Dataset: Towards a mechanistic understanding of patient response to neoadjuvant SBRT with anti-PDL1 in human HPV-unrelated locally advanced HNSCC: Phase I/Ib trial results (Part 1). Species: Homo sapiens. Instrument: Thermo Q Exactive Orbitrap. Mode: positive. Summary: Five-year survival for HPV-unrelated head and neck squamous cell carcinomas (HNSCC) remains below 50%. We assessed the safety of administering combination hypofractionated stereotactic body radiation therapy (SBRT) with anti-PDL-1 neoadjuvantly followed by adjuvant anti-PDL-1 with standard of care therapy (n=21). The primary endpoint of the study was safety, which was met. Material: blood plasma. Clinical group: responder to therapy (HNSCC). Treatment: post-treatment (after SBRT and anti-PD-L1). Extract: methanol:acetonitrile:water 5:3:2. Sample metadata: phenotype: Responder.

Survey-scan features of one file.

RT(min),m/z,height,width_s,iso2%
2.86,367.991,8.1e3,7,-
2.88,228.232,1.2e4,9,-
2.88,196.119,1.1e4,11,-
2.88,113.060,3.9e4,2,-
2.88,703.574,3.2e4,19,-
2.88,523.358,1.3e4,4,-
2.88,299.079,1.0e4,13,-
2.89,775.603,4.9e4,3,-
2.89,521.420,3.3e4,2,-
2.89,256.263,2.2e4,3,-
2.89,122.097,2.2e4,5,-
2.89,561.412,2.0e4,2,-
2.89,733.556,1.7e4,24,-
2.89,766.573,1.6e4,21,-
2.89,121.975,1.3e4,8,-
2.89,785.651,1.2e4,17,-
2.89,546.354,1.2e4,4,-
2.89,798.539,1.1e4,3,-
2.89,829.553,1.1e4,3,-
2.89,167.931,8.5e3,2,-
2.90,169.145,1.2e4,7,-
2.90,202.072,1.0e4,5,-
2.90,830.565,2.3e4,7,-
2.90,736.575,1.4e4,4,-
2.90,544.338,1.3e4,15,-
2.90,771.572,1.3e4,3,-
2.90,133.076,9.5e3,2,-
2.90,180.124,9.1e3,2,-
2.91,87.045,1.1e4,4,-
2.91,108.064,1.0e4,3,-
2.91,102.068,9.4e3,3,-
2.92,282.279,2.0e4,4,-
2.92,86.037,1.6e4,18,-
2.92,83.037,1.3e4,4,-
2.92,121.051,1.2e4,8,-
2.92,222.098,1.2e4,21,-
2.92,106.053,1.1e4,10,-
2.92,85.053,1.1e4,6,-
2.92,259.130,1.1e4,2,-
2.92,160.080,1.1e4,4,-
2.92,114.030,9.7e3,4,-
2.92,122.035,9.4e3,7,-
2.93,178.081,1.3e4,13,-
2.93,595.136,1.3e4,6,-
2.94,112.064,1.1e5,21,-
2.94,113.060,4.6e4,2,-
2.94,247.096,1.5e4,9,-
2.94,298.082,1.5e4,25,-
2.94,86.084,1.1e4,3,-
2.94,129.102,1.0e4,2,-
2.95,69.046,1.1e5,33,-
2.95,469.389,3.6e4,3,-
2.95,83.487,2.0e4,3,-
2.95,271.227,1.6e4,19,-
2.95,215.128,1.6e4,21,-
2.95,146.081,1.5e4,40,-
2.95,374.098,1.3e4,17,-
2.95,170.081,1.3e4,11,-
2.95,168.065,1.2e4,22,-
2.95,322.077,1.2e4,4,-
2.95,281.247,1.1e4,4,-
2.95,111.021,1.1e4,4,-
2.95,150.086,1.0e4,4,-
2.95,299.079,1.0e4,2,-
2.95,194.104,1.0e4,2,-
2.96,113.060,4.4e4,5,-
2.96,264.090,2.2e4,10,-
2.96,239.133,2.1e4,20,-
2.96,82.638,2.0e4,4,-
2.96,114.079,1.5e4,4,-
2.96,180.113,1.5e4,13,-
2.96,186.131,1.4e4,12,-
2.96,145.985,1.4e4,4,-
2.96,239.104,1.4e4,4,-
2.96,115.039,1.3e4,8,-
2.96,135.075,1.3e4,4,-
2.96,150.077,1.3e4,15,-
2.96,154.093,1.3e4,3,-
2.96,125.035,1.1e4,4,-
2.96,113.091,1.0e4,7,-
2.96,136.070,9.5e3,3,-
2.96,103.956,9.4e3,4,-
2.99,150.128,2.0e4,5,-
3.00,536.165,4.0e4,8,-
3.00,209.154,2.1e4,7,-
3.00,158.081,1.4e4,7,-
3.00,110.080,1.3e4,3,-
3.00,167.081,1.2e4,5,-
3.00,115.076,1.0e4,9,-
3.00,208.083,9.7e3,5,-
3.00,89.507,9.6e3,3,-
3.00,226.180,2.6e4,4,-
3.00,180.124,1.1e4,4,-
3.01,189.101,1.2e4,2,-
3.01,164.069,1.1e4,8,-
3.01,166.080,1.1e4,4,-
3.02,142.134,1.0e4,5,-
3.02,121.064,2.9e5,16,-
3.02,82.638,3.6e4,2,-
3.02,230.103,1.9e4,4,-
3.02,161.078,1.8e4,15,-
3.02,297.242,1.6e4,5,-
3.02,143.045,1.6e4,11,-
3.02,108.045,1.5e4,23,-
3.02,86.037,1.5e4,3,-
3.02,171.138,1.4e4,2,-
3.02,241.119,1.3e4,11,-
3.02,145.097,1.2e4,23,-
3.02,146.081,1.2e4,8,-
3.02,391.284,1.2e4,3,-
3.02,72.058,1.1e4,9,-
3.02,136.070,1.0e4,3,-
3.03,131.045,3.8e4,5,-
3.03,97.053,2.1e4,9,-
3.03,538.163,1.5e4,4,-
3.03,96.922,1.5e4,16,-
3.03,147.076,1.4e4,36,-
3.03,76.059,1.4e4,31,-
3.03,90.092,1.4e4,5,-
3.03,229.120,1.3e4,7,-
3.03,196.119,1.2e4,8,-
3.03,113.060,4.3e4,2,-
3.03,178.080,1.4e4,5,-
3.03,132.066,1.4e4,9,-
3.03,356.070,1.2e4,3,-
3.04,100.113,1.5e4,5,-
3.04,85.062,1.3e4,2,-
3.05,82.639,2.0e4,7,-
3.06,269.211,1.5e4,9,-
3.07,228.196,5.4e4,2,-
3.07,369.351,4.4e4,3,-
3.07,244.191,3.7e4,2,-
3.07,172.956,1.1e4,3,-
3.07,85.068,2.6e4,13,-
3.07,223.988,2.2e4,3,-
3.07,103.087,1.9e4,16,-
3.07,206.067,1.7e4,4,-
3.07,127.106,1.7e4,12,-
3.07,157.097,1.5e4,8,-
3.07,798.539,1.5e4,2,-
3.08,146.117,4.6e4,8,-
3.08,83.040,3.4e4,3,-
3.08,117.022,1.8e4,4,-
3.08,315.080,1.8e4,7,-
3.08,173.079,1.7e4,18,-
3.08,70.041,1.7e4,10,-
3.08,156.113,1.5e4,3,-
3.08,239.104,1.3e4,3,-
3.08,102.068,1.3e4,4,-
3.08,241.074,1.3e4,8,-
3.08,757.554,1.2e4,3,-
3.08,194.112,1.1e4,5,-
3.09,281.165,1.5e4,4,-
3.09,76.059,1.3e4,2,-
3.10,147.079,2.4e4,8,-
3.10,201.101,1.7e4,8,-
3.10,248.059,1.1e4,3,-
3.10,83.081,3.5e4,6,-
3.10,121.975,1.1e4,2,-
3.11,113.060,4.5e4,4,-
3.11,231.135,1.6e4,5,-
3.11,156.065,1.5e4,4,-
3.11,181.085,1.5e4,3,-
3.11,138.995,1.3e4,8,-
3.12,229.120,1.9e4,4,-
3.12,86.037,1.8e4,3,-
3.12,115.076,1.7e4,4,-
3.12,669.174,1.6e4,9,-
3.12,178.072,1.5e4,9,-
3.12,154.093,1.3e4,5,-
3.12,85.029,2.0e4,13,-
3.12,94.041,1.5e4,6,-
3.13,107.061,2.2e5,14,-
3.13,131.082,1.4e5,62,-
3.13,85.053,1.8e4,6,-
3.13,99.069,1.7e4,4,-
3.13,132.066,1.6e4,8,-
3.13,83.025,1.6e4,7,-
3.13,81.054,1.4e4,8,-
3.13,90.092,1.2e4,3,-
3.14,87.092,2.8e5,6,-
3.14,628.194,1.6e5,2,36
3.14,153.113,1.4e5,9,-
3.14,128.118,1.4e5,9,-
3.14,113.108,1.1e5,5,-
3.14,129.102,4.2e4,3,-
3.14,154.134,4.0e4,4,-
3.14,805.554,3.6e4,4,-
3.14,633.150,2.2e4,2,-
3.14,180.124,1.9e4,8,-
3.14,181.145,1.9e4,9,-
3.14,206.140,1.7e4,4,-
3.14,297.242,1.7e4,4,-
3.14,110.080,1.6e4,5,-
3.14,164.118,1.5e4,6,-
3.14,213.983,1.5e4,5,-
3.14,156.113,1.4e4,2,-
3.14,119.082,2.0e4,13,-
3.14,86.085,1.8e4,12,-
3.14,224.067,1.7e4,5,-
